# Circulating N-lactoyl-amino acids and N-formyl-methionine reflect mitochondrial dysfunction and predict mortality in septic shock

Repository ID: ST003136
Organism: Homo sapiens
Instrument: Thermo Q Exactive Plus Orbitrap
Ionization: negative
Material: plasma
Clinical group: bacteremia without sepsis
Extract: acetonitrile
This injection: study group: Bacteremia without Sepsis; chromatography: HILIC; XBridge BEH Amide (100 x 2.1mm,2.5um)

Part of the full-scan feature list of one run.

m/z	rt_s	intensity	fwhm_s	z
259.077	308	3.8e5	15	-
127.001	308	3.5e5	15	-
348.143	308	2.9e5	5	-
178.977	308	2.7e5	10	-
118.037	308	2.5e5	9	-
225.054	308	1.7e5	17	-
99.020	308	1.6e5	69	-
271.067	308	1.6e5	14	-
151.059	308	1.5e5	12	-
130.041	308	1.5e5	12	-
235.020	308	1.1e5	12	-
185.101	308	1.0e5	9	-
112.999	308	9.9e4	9	-
225.027	308	7.9e4	13	-
159.077	309	7.9e5	7	-
99.045	309	5.0e5	12	-
163.061	309	4.8e5	10	-
156.027	309	4.7e5	14	-
171.066	309	4.4e5	6	-
261.059	309	3.7e5	14	-
135.048	309	3.5e5	10	-
91.029	309	3.3e5	13	-
128.005	309	2.8e5	12	-
215.042	309	2.6e5	16	-
201.038	309	2.0e5	12	-
76.028	309	1.6e5	10	-
381.150	309	1.4e5	7	-
283.104	309	1.4e5	7	-
303.112	309	1.2e5	9	-
162.059	309	1.2e5	5	-
565.229	309	9.5e4	13	-
122.045	310	8.5e5	12	-
99.009	310	8.3e5	5	-
97.030	310	8.2e5	10	-
115.040	310	8.1e5	13	-
76.040	310	8.1e5	10	-
153.017	310	7.7e5	12	-
225.062	310	6.5e5	12	-
364.136	310	6.2e5	12	-
117.019	310	6.1e5	12	-
102.046	310	5.6e5	12	-
269.088	310	5.5e5	13	-
231.082	310	5.4e5	10	-
112.017	310	5.4e5	10	-
411.129	310	5.1e5	6	-
77.016	310	4.7e5	12	-
117.033	310	4.7e5	12	-
94.039	310	3.9e5	12	-
567.318	310	3.8e5	9	-
370.156	310	3.8e5	12	-
120.057	310	3.6e5	12	-
227.079	310	3.6e5	12	-
104.062	310	3.4e5	12	-
110.045	310	2.9e5	12	-
81.035	310	2.7e5	12	-
267.079	310	2.6e5	12	-
86.052	310	2.5e5	10	-
547.169	310	2.4e5	14	-
377.146	310	2.4e5	9	-
192.045	310	2.3e5	5	-
183.061	310	2.0e5	13	-
327.100	310	2.0e5	14	-
204.051	310	1.9e5	10	-
99.028	310	1.9e5	9	-
207.051	310	1.9e5	9	-
153.059	310	1.8e5	13	-
210.071	310	1.7e5	9	-
126.020	310	1.6e5	13	-
125.053	310	1.5e5	9	-
202.120	310	1.3e5	6	-
277.087	310	1.1e5	13	-
113.989	310	1.1e5	6	-
251.077	310	8.2e4	5	-
343.062	310	7.1e4	7	-
135.012	310	6.2e4	8	-
425.141	311	7.1e5	5	-
378.150	311	6.9e5	15	-
409.695	311	6.2e5	5	-
282.084	311	4.5e5	6	-
431.161	311	4.4e5	5	-
553.189	311	4.0e5	16	-
152.056	311	3.0e5	12	-
400.690	311	2.7e5	8	-
169.070	311	2.5e5	12	-
74.026	311	2.0e5	12	-
310.658	311	1.8e5	9	-
413.116	311	1.8e5	13	-
205.052	311	1.8e5	15	-
111.009	311	1.6e5	15	-
171.027	311	1.5e5	13	-
387.121	311	1.3e5	5	-
552.192	311	1.3e5	16	-
114.936	311	1.2e5	35	-
335.129	311	1.2e5	7	-
315.093	313	8.6e5	9	1
319.663	313	6.4e5	5	-
215.067	313	3.1e5	5	-
407.096	313	3.1e5	13	-
559.209	313	3.0e5	16	-
324.073	313	2.9e5	5	-
217.108	313	1.7e5	6	-
243.124	313	1.5e5	4	-
91.004	313	1.4e5	13	-
329.109	313	1.4e5	9	-
127.051	313	1.1e5	15	-
389.085	313	8.0e4	12	-
152.047	313	8.0e4	8	-
223.020	314	7.2e5	6	-
321.113	314	5.5e5	9	-
142.020	314	5.2e5	23	-
253.057	314	4.4e5	14	-
130.051	314	3.3e5	15	-
305.023	314	3.2e5	8	-
112.986	314	3.1e5	7	-
162.041	314	2.0e5	12	-
293.176	314	1.6e5	20	-
109.041	314	1.6e5	22	-
184.059	314	1.4e5	5	-
132.067	315	4.6e5	5	-
99.007	315	2.7e5	31	-
275.054	315	1.2e5	4	-
122.024	315	7.6e4	8	-
353.105	316	7.0e5	6	-
256.991	316	6.9e5	6	-
158.082	316	6.0e5	5	-
271.006	316	5.4e5	6	-
464.208	316	4.3e5	5	-
458.188	316	4.2e5	4	-
160.089	316	3.5e5	4	-
217.048	316	2.7e5	7	-
172.025	316	2.7e5	5	-
226.039	316	2.2e5	8	-
470.229	316	1.6e5	5	-
100.004	316	1.1e5	13	-
369.121	316	9.0e4	7	-
116.026	316	7.5e4	7	-
175.025	316	7.1e4	8	-
171.103	316	6.2e4	10	-
115.015	316	5.4e4	10	-
123.008	316	5.3e4	11	-
96.021	317	7.0e5	6	-
183.029	317	4.8e5	6	-
278.981	317	3.9e5	6	-
245.043	317	3.7e5	5	-
372.042	317	3.5e5	5	-
117.929	317	2.7e5	8	-
373.006	317	2.5e5	5	-
187.098	317	2.0e5	6	-
264.035	317	1.2e5	6	-
126.905	317	1.1e5	7	-
143.108	317	1.0e5	18	-
111.031	317	1.0e5	7	-
283.264	317	1.0e5	24	-
88.988	317	9.0e4	7	-
116.934	317	6.1e4	11	-
92.975	317	5.9e4	15	-
199.170	317	5.4e4	8	-
138.020	317	4.9e4	10	-
329.099	319	7.0e5	5	-
189.003	319	5.9e5	7	-
209.067	319	3.4e5	6	-
285.002	319	2.6e5	6	-
400.995	319	2.4e5	6	-
322.083	319	2.4e5	6	-
194.906	319	1.3e5	5	-
112.999	319	1.2e5	7	-
92.026	319	8.9e4	19	-
242.985	319	4.9e4	10	-
129.092	319	4.2e4	11	-
211.028	320	2.9e5	7	-
293.114	320	2.2e5	5	-
224.980	320	1.8e5	5	-
114.936	320	1.1e5	10	-
166.984	320	8.2e4	10	-
156.012	320	6.0e4	11	-
281.249	320	4.7e4	7	-
374.129	321	3.9e5	5	-
359.120	321	3.8e5	5	-
160.062	321	3.8e5	5	-
116.972	321	1.7e5	10	-
133.014	321	1.3e5	22	-
230.067	321	1.3e5	6	-
264.998	321	9.6e4	4	-
172.958	321	7.6e4	10	-
156.001	321	5.2e4	8	-
105.019	322	7.1e5	4	-
365.140	322	5.2e5	5	-
157.062	322	3.6e5	7	-
88.041	322	3.3e5	6	-
117.019	322	2.6e5	7	-
119.045	322	3.4e4	5	-
141.067	323	3.2e5	5	-
236.861	323	3.0e5	4	-
102.064	323	7.0e4	28	-
110.036	323	4.6e4	6	-
269.088	325	2.3e5	6	-
147.947	325	6.9e4	7	-
134.036	325	4.9e4	8	-
98.036	325	3.9e4	6	-
343.074	326	8.4e5	6	-
